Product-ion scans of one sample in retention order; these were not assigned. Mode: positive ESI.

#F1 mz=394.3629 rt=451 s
133.0893[999];
195.1283[812];
89.0626[732];
151.1009[353];
85.1037[228];
377.3351[211];
177.1162[169];
71.0877[146];
134.0930[96];
230.1589[92]

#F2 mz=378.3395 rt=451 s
89.0623[999];
133.0893[793];
195.1277[483];
85.1034[203];
71.0881[174];
151.1007[120];
177.1167[106];
107.0733[72];
228.9850[69];
134.0930[56]

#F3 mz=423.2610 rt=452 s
180.9940[999];
152.9986[488];
162.9833[354];
199.0051[169];
134.9871[111];
89.0619[57];
181.9971[42];
237.0585[41]

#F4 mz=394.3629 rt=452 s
89.0623[999];
133.0892[937];
195.1271[719];
151.1001[280];
85.1038[210];
177.1173[167];
377.3399[105];
113.1348[92];
230.1617[91];
251.0848[91]

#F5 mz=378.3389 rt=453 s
89.0617[999];
133.0898[507];
85.1039[307];
195.1271[272];
71.0880[270];
151.1004[207];
230.1590[109];
177.1153[72];
99.1207[65];
90.0658[58]

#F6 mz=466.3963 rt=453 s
89.0621[999];
133.0897[869];
177.1160[291];
85.1039[211];
180.9961[199];
283.1828[136];
71.0890[130];
239.1559[121];
199.0048[106];
195.1265[87]

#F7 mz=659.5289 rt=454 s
133.0890[999];
177.1162[546];
89.0621[520];
641.4988[214];
183.2152[201];
459.2938[117];
221.1434[116];
659.5300[95];
642.5040[93];
271.2699[83]

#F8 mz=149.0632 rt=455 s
105.0372[999];
95.0513[246];
77.0406[189];
149.0641[155];
106.0423[43]

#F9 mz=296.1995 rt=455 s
296.2002[999];
251.0856[732];
207.0579[595];
205.0966[419];
161.0688[407];
277.1021[403];
233.0750[342];
163.0313[340];
183.0827[299];
181.0433[281]

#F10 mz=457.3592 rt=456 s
457.3596[999];
207.1790[127];
229.1644[105];
437.3521[67];
455.3637[66];
233.1588[64];
189.1674[54];
247.1753[46];
399.3194[32];
215.1484[22]

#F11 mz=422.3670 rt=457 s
89.0625[999];
180.9939[850];
133.0890[661];
152.9996[420];
162.9828[289];
239.1530[197];
71.0879[148];
85.1032[147];
177.1168[141];
134.9874[117]

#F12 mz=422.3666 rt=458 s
89.0615[999];
180.9934[784];
133.0889[721];
152.9976[396];
162.9830[346];
71.0873[186];
239.1554[161];
85.1028[155];
199.0052[129];
195.1269[89]

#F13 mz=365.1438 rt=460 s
365.1428[999];
362.7421[160];
233.0758[91];
243.1060[72];
89.0632[66];
163.0295[62];
251.0854[60];
362.2411[59];
105.0368[59];
183.0818[58]

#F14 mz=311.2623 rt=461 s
149.0628[999];
105.0356[427];
311.2632[187]

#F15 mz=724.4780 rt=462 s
724.4761[999];
721.5228[361];
722.5242[162];
133.0890[113];
89.0614[75];
177.1162[58];
144.0805[49];
721.9748[41];
166.0940[32];
377.2222[29]

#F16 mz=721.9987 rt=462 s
133.0888[999];
177.1159[557];
89.0614[502];
144.0803[347];
166.0933[295];
333.1933[227];
377.2212[198];
188.1076[186];
221.1434[170];
124.0825[103]

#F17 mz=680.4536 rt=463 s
680.4514[999];
677.4974[254];
365.1456[164];
678.5015[109];
133.0893[94];
337.1134[79];
89.0623[65];
177.1169[47];
677.9464[36];
366.1490[36]

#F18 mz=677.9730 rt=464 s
365.1455[999];
133.0895[913];
89.0625[514];
337.1125[483];
177.1167[470];
144.0815[296];
166.0946[271];
366.1476[190];
333.1962[153];
377.2226[151]

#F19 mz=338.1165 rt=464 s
338.1176[999];
165.0928[758];
109.0954[257]

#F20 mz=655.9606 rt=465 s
133.0896[999];
89.0623[677];
177.1171[542];
144.0812[354];
333.1975[230];
166.0949[217];
377.2235[212];
221.1442[208];
338.1169[186];
188.1091[158]

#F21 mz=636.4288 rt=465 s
636.4252[999];
633.4718[207];
634.4760[95];
133.0898[79];
633.4186[74];
89.0625[56];
177.1173[45];
633.9173[40];
144.0810[32];
166.0953[27]

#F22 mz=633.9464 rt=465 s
133.0896[999];
89.0621[590];
177.1175[583];
144.0810[342];
166.0945[324];
333.1989[205];
377.2257[204];
188.1084[198];
221.1456[163];
289.1712[98]

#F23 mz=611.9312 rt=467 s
133.0891[999];
177.1164[626];
89.0624[595];
144.0813[389];
166.0944[269];
377.2235[208];
333.1961[190];
221.1440[145];
85.1033[145];
188.1077[127]

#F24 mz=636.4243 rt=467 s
636.4233[999];
633.4718[780];
634.4745[322];
133.0896[64];
177.1165[47];
89.0616[43];
144.0808[41];
633.9200[34]

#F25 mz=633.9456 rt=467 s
133.0896[999];
89.0624[714];
177.1167[670];
144.0809[435];
166.0939[390];
188.1082[241];
333.1961[215];
377.2213[210];
289.1687[143];
631.2571[126]

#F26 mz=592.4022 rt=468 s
592.3962[999];
589.4439[290];
590.4478[116];
589.3896[82];
133.0893[61];
589.8895[47];
89.0622[47];
177.1171[43];
144.0814[35];
590.3958[26]

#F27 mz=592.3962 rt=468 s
592.3959[999];
589.4437[439];
590.4462[169];
589.3956[82];
133.0893[57];
89.0620[50];
589.8875[44];
177.1162[43];
144.0808[27];
377.2242[24]

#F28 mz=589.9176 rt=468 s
133.0894[999];
89.0623[680];
177.1165[562];
144.0801[354];
166.0945[269];
377.2234[255];
333.1973[245];
221.1443[157];
188.1080[150];
85.1031[132]

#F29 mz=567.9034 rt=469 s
133.0892[999];
89.0623[741];
177.1168[671];
144.0807[306];
166.0948[290];
333.1969[271];
377.2236[228];
221.1438[167];
289.1687[120];
188.1087[105]

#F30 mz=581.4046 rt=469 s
133.0894[999];
89.0621[821];
177.1169[492];
556.3508[247];
548.3669[239];
579.3988[225];
377.2224[201];
578.3738[198];
333.1974[181];
567.4618[163]

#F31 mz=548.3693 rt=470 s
548.3681[999];
545.4167[524];
546.4195[213];
545.3632[104];
133.0896[61];
89.0622[59];
545.8616[56];
177.1168[41];
144.0808[26];
333.1960[25]

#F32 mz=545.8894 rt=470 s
133.0891[999];
89.0620[711];
177.1166[502];
144.0808[335];
333.1955[297];
337.1117[229];
166.0932[217];
377.2221[208];
221.1441[139];
85.1036[126]

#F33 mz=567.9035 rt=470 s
133.0896[999];
89.0624[654];
177.1162[652];
144.0805[255];
333.1964[250];
166.0945[238];
377.2231[234];
221.1438[159];
85.1034[101];
197.2321[89]

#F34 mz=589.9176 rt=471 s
133.0888[999];
89.0622[817];
177.1161[566];
144.0813[503];
166.0942[211];
377.2220[209];
333.1984[196];
188.1087[155];
221.1426[149];
289.1699[120]

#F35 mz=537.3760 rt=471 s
133.0887[999];
89.0620[687];
177.1171[425];
535.3734[375];
333.1957[299];
85.1037[246];
377.2242[215];
523.4344[174];
534.3489[165];
87.0470[159]

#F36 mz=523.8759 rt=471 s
133.0891[999];
89.0622[835];
177.1164[547];
144.0809[290];
377.2214[245];
333.1942[236];
289.1700[170];
221.1438[138];
166.0947[137];
85.1046[133]

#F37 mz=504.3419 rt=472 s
501.3891[999];
504.3409[811];
502.3923[439];
89.0622[65];
501.8330[64];
133.0892[64]

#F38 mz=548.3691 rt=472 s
545.4164[999];
548.3686[599];
546.4197[392]

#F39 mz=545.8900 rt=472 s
133.0895[999];
177.1177[686];
337.1135[611];
89.0626[609];
144.0812[426];
377.2213[302];
333.1964[285];
166.0927[220];
221.1411[178];
267.1321[163]

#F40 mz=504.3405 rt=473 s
501.3888[999];
502.3924[458];
504.3405[440];
89.0614[42]

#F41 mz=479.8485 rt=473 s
133.0884[999];
89.0626[847];
177.1169[438];
144.0801[232];
377.2239[219];
333.1940[199];
85.1036[162];
477.3285[162];
71.0879[145];
102.0705[141]

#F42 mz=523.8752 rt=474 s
133.0881[999];
89.0623[491];
177.1168[465];
521.3564[366];
333.1987[336];
377.2196[281];
144.0835[233];
289.1723[225];
221.1431[211];
85.1012[185]

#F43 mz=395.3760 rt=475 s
159.1213[999];
145.1051[893];
395.3754[622];
147.1205[570];
133.1048[502];
173.1346[318];
157.1052[299];
131.0882[261];
95.0872[258];
81.0725[257]

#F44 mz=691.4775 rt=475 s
691.4777[999];
633.4661[19];
689.4618[18];
495.2565[16];
451.2793[12];
337.1140[11];
688.5112[7];
133.0905[7];
89.0604[6];
634.4759[6]

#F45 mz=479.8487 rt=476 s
133.0892[999];
89.0597[707];
477.2310[587];
177.1159[535];
477.3242[421];
144.0804[324];
124.0878[222];
251.0872[192];
333.1953[190];
377.2270[184]

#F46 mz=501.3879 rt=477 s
501.3879[999];
499.3640[22];
498.3772[12];
261.1174[8];
165.0972[8]

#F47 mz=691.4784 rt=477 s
691.4786[999];
689.4412[56];
689.4747[47];
337.1094[45];
689.9504[27];
365.1454[22];
103.0441[17];
282.2881[17];
133.0839[15];
175.1532[14]

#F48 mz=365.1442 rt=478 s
365.1438[999];
363.2603[52];
243.1049[48];
362.2845[32];
105.0375[32]

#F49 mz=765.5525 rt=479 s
765.5514[999];
449.3128[433];
450.3161[148];
451.3186[20];
133.0889[19]

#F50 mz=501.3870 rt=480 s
501.3879[999];
499.3902[18];
499.3250[8];
95.0886[7];
261.1180[7];
127.0805[6]

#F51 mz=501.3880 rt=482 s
501.3878[999];
499.3718[45];
289.2574[23];
165.0929[12];
333.2854[11];
498.3453[11]

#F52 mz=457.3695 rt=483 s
455.3610[999];
421.3554[380];
437.3504[180];
422.3585[117];
439.3633[111];
215.1469[53];
149.1351[49];
440.3692[48];
403.3449[47];
438.3536[46]

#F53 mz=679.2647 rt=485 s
365.1432[999];
337.1115[473];
366.1469[229];
677.4963[132];
338.1147[88]

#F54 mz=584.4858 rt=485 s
133.0887[999];
89.0614[478];
177.1164[388];
285.2807[200];
395.2068[177];
584.4817[161];
558.0358[149];
582.3206[148];
371.2359[140];
582.3862[137]

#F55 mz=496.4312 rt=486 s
133.0884[999];
441.2214[919];
365.1997[853];
89.0622[703];
177.1165[336];
385.1558[330];
393.1989[297];
494.3430[280];
283.1823[256];
493.3380[255]

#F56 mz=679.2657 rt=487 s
365.1436[999];
337.1122[458];
366.1462[247];
338.1150[84];
677.4895[46]

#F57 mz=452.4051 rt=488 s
449.3126[999];
417.3437[789];
133.0880[706];
450.3108[623];
89.0615[411];
389.3554[289];
435.3534[203];
177.1172[165];
307.2693[153];
243.1583[151]

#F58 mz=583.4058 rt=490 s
583.4056[999];
580.4040[47];
267.1650[29];
580.8909[29];
117.0934[27];
313.2077[25];
558.0303[23];
581.3786[21];
175.1356[17];
447.3024[17]

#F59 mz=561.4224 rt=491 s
559.4284[999];
559.3735[316];
87.0451[159];
558.3603[114];
175.1387[104];
108.0863[84];
157.1268[81];
115.0792[67];
437.3314[67];
337.1111[66]

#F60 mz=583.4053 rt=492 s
583.4071[999];
263.0005[413];
180.9925[280];
264.0033[225];
235.0055[164];
244.9895[120];
236.0104[88];
216.9921[60];
450.2038[60];
133.0889[59]

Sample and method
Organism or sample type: Homo sapiens
Instrument: maXis
Preparation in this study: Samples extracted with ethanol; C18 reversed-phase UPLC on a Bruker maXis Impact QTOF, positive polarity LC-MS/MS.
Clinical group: healthy late preterm infant
Material: feces
Method: C18 RP-UPLC maXis Impact positive mode
Keywords: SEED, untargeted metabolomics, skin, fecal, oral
